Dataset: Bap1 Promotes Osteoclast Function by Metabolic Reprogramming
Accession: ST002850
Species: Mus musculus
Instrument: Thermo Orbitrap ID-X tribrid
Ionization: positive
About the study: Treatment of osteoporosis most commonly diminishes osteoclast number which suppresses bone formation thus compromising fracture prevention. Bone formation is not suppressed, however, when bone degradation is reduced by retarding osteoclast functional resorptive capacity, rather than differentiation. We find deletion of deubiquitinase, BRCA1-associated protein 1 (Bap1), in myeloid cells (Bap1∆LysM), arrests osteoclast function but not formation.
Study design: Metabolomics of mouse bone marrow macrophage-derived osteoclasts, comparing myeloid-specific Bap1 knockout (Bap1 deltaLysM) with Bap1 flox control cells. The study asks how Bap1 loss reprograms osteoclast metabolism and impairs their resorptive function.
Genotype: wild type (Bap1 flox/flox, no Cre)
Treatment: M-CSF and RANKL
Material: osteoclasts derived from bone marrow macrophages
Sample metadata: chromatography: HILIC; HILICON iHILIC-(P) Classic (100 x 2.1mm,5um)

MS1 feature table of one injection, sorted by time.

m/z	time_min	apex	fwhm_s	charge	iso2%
579.296	4.51	3.3e4	11	-	-
319.161	4.51	2.7e4	11	-	-
241.203	4.51	2.4e4	11	-	-
670.340	4.51	2.1e4	9	-	-
132.081	4.51	1.8e4	11	-	-
159.092	4.51	1.8e4	12	-	-
170.060	4.51	1.7e4	11	-	-
461.202	4.51	1.3e4	7	-	-
603.346	4.51	1.2e4	14	-	-
146.081	4.51	8.6e3	19	-	-
444.057	4.54	2.0e5	40	1	-
102.128	4.54	2.0e5	5	-	-
468.269	4.54	1.8e5	7	2	-
391.053	4.54	1.8e5	40	-	-
553.059	4.54	1.6e5	28	-	-
554.057	4.54	1.2e5	35	-	-
551.062	4.54	1.0e5	26	-	-
497.060	4.54	9.4e4	42	-	-
339.048	4.54	8.7e4	33	-	-
501.054	4.54	8.3e4	46	-	-
555.056	4.54	8.2e4	25	1	-
365.550	4.54	6.8e4	25	-	-
274.140	4.54	5.7e4	9	-	-
230.047	4.54	5.0e4	45	-	-
175.071	4.54	4.9e4	7	-	-
604.065	4.54	4.7e4	19	-	-
359.240	4.54	4.7e4	9	-	-
417.555	4.54	4.4e4	25	-	-
331.161	4.54	4.2e4	9	-	-
364.552	4.54	4.0e4	26	-	-
332.182	4.54	3.8e4	16	-	-
660.064	4.54	3.4e4	16	-	-
875.072	4.54	3.4e4	21	-	-
473.554	4.54	3.4e4	9	-	-
130.050	4.54	3.1e4	11	-	-
397.044	4.54	3.0e4	33	-	-
733.901	4.54	2.7e4	16	2	-
79.230	4.54	2.7e4	21	-	-
324.167	4.54	2.5e4	7	-	-
79.451	4.54	2.5e4	21	-	-
944.474	4.54	2.3e4	7	-	-
79.007	4.54	2.3e4	21	-	-
324.122	4.54	2.2e4	11	-	-
421.549	4.54	2.1e4	32	-	-
311.549	4.54	2.1e4	18	-	-
84.044	4.54	2.0e4	14	-	-
79.452	4.54	2.0e4	21	-	-
774.435	4.54	2.0e4	9	-	-
718.022	4.54	2.0e4	28	-	-
79.008	4.54	1.9e4	19	-	-
385.245	4.54	1.8e4	12	-	-
452.045	4.54	1.7e4	23	-	-
390.198	4.54	1.7e4	33	-	-
877.069	4.54	1.6e4	12	-	-
422.548	4.54	1.6e4	12	-	-
239.149	4.54	1.5e4	18	-	-
541.346	4.54	1.4e4	12	-	-
632.377	4.54	1.4e4	7	-	-
500.054	4.54	1.1e4	9	-	-
390.054	4.54	9.8e3	18	-	-
78.786	4.54	9.4e3	12	-	-
78.786	4.54	9.2e3	11	-	-
393.051	4.57	1.6e5	37	-	-
448.051	4.57	1.4e5	39	1	41
289.041	4.57	1.2e5	37	-	-
721.055	4.57	9.9e4	49	-	-
395.048	4.57	9.1e4	35	-	-
344.041	4.57	8.7e4	45	-	-
232.044	4.57	7.4e4	37	-	-
573.817	4.57	7.3e4	9	2	-
389.056	4.57	7.0e4	39	-	-
315.166	4.57	6.8e4	11	-	-
289.151	4.57	6.4e4	7	-	-
341.045	4.57	4.2e4	33	-	-
362.086	4.57	4.0e4	7	-	-
674.408	4.57	4.0e4	7	-	-
609.057	4.57	4.0e4	12	-	-
79.229	4.57	3.4e4	19	-	-
367.547	4.57	3.4e4	16	-	-
786.904	4.57	3.1e4	7	-	-
403.219	4.57	3.0e4	11	-	-
723.052	4.57	2.9e4	23	-	-
196.067	4.57	2.9e4	33	-	-
312.547	4.57	2.7e4	16	-	-
376.154	4.57	2.4e4	11	-	-
394.049	4.57	1.9e4	18	-	-
445.229	4.57	1.8e4	11	-	-
712.568	4.57	1.8e4	25	-	-
443.058	4.57	1.8e4	44	-	-
127.050	4.57	1.7e4	12	-	-
443.225	4.57	1.6e4	11	-	-
391.182	4.57	1.6e4	10	-	-
71.037	4.57	1.5e4	40	-	-
278.135	4.57	1.3e4	14	-	-
461.317	4.57	1.2e4	16	-	-
79.674	4.57	1.0e4	11	-	-
321.112	4.60	1.8e5	7	-	-
207.097	4.60	1.2e5	7	-	-
181.038	4.60	1.2e5	47	-	-
388.129	4.60	1.0e5	7	1	-
